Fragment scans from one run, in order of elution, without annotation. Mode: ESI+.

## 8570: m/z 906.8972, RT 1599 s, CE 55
[67.5181, 761]; [76.6448, 801]; [96.5525, 866]; [108.6113, 800]; [149.8262, 926]; [206.3242, 963]; [215.7307, 982]; [359.2075, 955]; [603.3835, 999].

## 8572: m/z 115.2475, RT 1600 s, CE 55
[64.0102, 749]; [73.2834, 767]; [86.4840, 999]; [95.9001, 910].

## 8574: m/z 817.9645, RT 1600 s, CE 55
[61.0253, 844]; [140.1665, 845]; [191.2194, 858]; [370.1031, 650]; [441.6835, 916]; [753.7664, 999].

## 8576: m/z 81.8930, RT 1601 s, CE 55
[54.6010, 821]; [55.7329, 945]; [58.4752, 950]; [64.0035, 999]; [69.0518, 928].

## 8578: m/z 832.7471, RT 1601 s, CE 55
[175.1922, 950]; [205.9337, 898]; [297.1927, 872]; [372.9480, 999].

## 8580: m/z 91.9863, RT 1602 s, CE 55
[56.9533, 802]; [69.2153, 929]; [72.7620, 831]; [73.9874, 999].

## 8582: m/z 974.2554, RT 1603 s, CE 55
[93.9749, 948]; [97.9693, 845]; [151.0233, 877]; [154.8332, 887]; [276.1086, 857]; [383.3916, 918]; [446.7492, 977]; [459.2845, 944]; [778.1957, 999].

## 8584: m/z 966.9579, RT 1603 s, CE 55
[96.9262, 747]; [141.9739, 729]; [175.9529, 737]; [232.2631, 831]; [258.0121, 793]; [392.0834, 933]; [450.3528, 999].

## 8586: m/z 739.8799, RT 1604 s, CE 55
[66.2583, 823]; [68.0410, 832]; [84.2575, 861]; [85.2582, 960]; [92.0772, 933]; [125.6521, 999]; [180.9445, 919]; [183.6217, 840].

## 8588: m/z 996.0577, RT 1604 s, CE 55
[233.9352, 999]; [740.8610, 916].

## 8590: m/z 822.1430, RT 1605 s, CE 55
[88.8797, 845]; [104.0664, 834]; [118.0769, 765]; [172.9179, 880]; [197.0487, 840]; [663.0582, 999].

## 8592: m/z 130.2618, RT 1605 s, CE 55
[53.8003, 905]; [59.7472, 706]; [60.9404, 817]; [61.5643, 700]; [66.8516, 736]; [67.2536, 810]; [88.9632, 820]; [99.4550, 852]; [104.4919, 969]; [108.1865, 999].

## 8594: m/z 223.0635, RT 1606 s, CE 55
[51.1842, 691]; [52.3148, 740]; [64.2809, 761]; [67.3143, 733]; [92.1745, 830]; [111.0481, 999]; [115.6279, 880]; [130.4764, 806]; [145.1338, 831]; [149.6317, 810]; [194.4468, 897].

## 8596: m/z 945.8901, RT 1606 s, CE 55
[85.0414, 555]; [101.0929, 699]; [193.8325, 675]; [201.9358, 798]; [205.8893, 999]; [242.1078, 778]; [433.5000, 825]; [686.3713, 936].

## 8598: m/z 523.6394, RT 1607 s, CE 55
[146.8888, 840]; [180.2296, 999]; [195.0239, 830]; [257.0335, 930]; [417.3696, 926].

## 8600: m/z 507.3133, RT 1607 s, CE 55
[113.1403, 781]; [167.2157, 843]; [200.1066, 832]; [333.3296, 981]; [355.6786, 965]; [429.8145, 999]; [436.4424, 890]; [472.4804, 944].

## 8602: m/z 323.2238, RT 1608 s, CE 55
[53.3846, 794]; [59.4708, 947]; [78.3512, 785]; [82.6173, 839]; [142.1915, 999]; [144.1359, 950]; [144.8091, 880]; [183.9538, 984]; [225.4308, 919].

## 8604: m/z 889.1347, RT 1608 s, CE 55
[77.9078, 668]; [191.0360, 702]; [479.8853, 720]; [529.8258, 881]; [624.4383, 999]; [773.9158, 935].

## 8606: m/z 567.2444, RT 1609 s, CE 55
[143.8210, 974]; [184.8006, 993]; [188.1724, 999]; [545.5428, 969].

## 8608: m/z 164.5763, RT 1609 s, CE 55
[50.3559, 596]; [55.9408, 695]; [58.5248, 700]; [81.1969, 871]; [94.9045, 860]; [112.1051, 694]; [128.1874, 999]; [142.2889, 747].

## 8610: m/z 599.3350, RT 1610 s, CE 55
[75.8804, 777]; [121.8437, 839]; [169.9049, 951]; [212.9833, 965]; [269.3055, 893]; [345.0289, 999]; [458.7070, 929]; [473.9299, 941].

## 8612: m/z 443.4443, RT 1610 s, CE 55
[57.8596, 707]; [72.7525, 822]; [74.2350, 746]; [96.1363, 774]; [110.9596, 999]; [120.4197, 850].

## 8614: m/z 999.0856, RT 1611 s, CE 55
[192.0660, 771]; [356.9641, 817]; [398.3317, 753]; [462.4519, 944]; [881.9146, 999].

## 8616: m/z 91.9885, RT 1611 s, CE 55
[57.8000, 836]; [70.2879, 999].

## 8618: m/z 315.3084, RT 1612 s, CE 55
[60.0016, 822]; [181.8762, 909]; [229.0396, 999]; [247.1227, 797].

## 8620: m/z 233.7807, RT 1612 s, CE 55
[51.9093, 804]; [56.4281, 711]; [70.6092, 728]; [87.9744, 779]; [91.0902, 840]; [91.4070, 889]; [148.2937, 999].

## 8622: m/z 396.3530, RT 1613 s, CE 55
[50.2495, 760]; [75.9071, 885]; [85.9728, 861]; [87.3048, 891]; [103.5130, 814]; [108.5953, 833]; [112.4418, 813]; [167.5863, 977]; [224.4995, 823]; [365.6347, 999]; [392.5065, 920].

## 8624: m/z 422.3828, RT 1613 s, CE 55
[59.0473, 754]; [131.9806, 999]; [202.0622, 973]; [208.1717, 850]; [403.0464, 970].

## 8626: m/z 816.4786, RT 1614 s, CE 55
[63.4537, 704]; [92.2007, 723]; [96.3491, 893]; [138.2135, 743]; [457.3398, 999].

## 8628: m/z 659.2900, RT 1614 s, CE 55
[50.0328, 641]; [54.9305, 674]; [278.8016, 999]; [394.8342, 874]; [587.8433, 871]; [601.1363, 902]; [628.8196, 893].

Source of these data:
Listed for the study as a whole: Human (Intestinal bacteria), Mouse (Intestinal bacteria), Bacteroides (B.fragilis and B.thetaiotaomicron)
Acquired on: Thermo Q-Exactive HF
Time: 24 h
Method: Fmoc-derivatization-LC-HRMS
Material: microbial cells
Treatment: 13C-labelled inulin tracer
Run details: sample source: Human feces
Title: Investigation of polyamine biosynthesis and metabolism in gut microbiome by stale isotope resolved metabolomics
